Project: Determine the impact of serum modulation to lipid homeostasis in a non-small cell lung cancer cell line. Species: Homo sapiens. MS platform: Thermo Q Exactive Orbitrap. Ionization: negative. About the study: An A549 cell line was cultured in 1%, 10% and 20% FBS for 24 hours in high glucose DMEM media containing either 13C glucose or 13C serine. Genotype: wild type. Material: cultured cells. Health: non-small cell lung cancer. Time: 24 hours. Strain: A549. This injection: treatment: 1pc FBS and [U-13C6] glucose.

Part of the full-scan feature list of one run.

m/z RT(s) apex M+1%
693.109 2055 4.4e5 -
237.091 2057 5.6e6 -
821.136 2058 3.9e5 -
238.095 2063 4.9e5 -
305.079 2068 9.2e5 -
253.087 2070 3.9e5 -
387.115 2081 3.0e5 15
316.948 2090 7.2e5 -
248.961 2091 7.2e5 -
384.936 2091 4.9e5 -
452.924 2091 4.6e5 -
520.911 2091 4.2e5 9
588.900 2091 3.6e5 10
235.926 2101 5.3e5 4
235.926 2141 4.9e5 4
237.092 2145 9.9e5 -
235.926 2151 4.2e5 -
237.092 2155 9.4e5 -
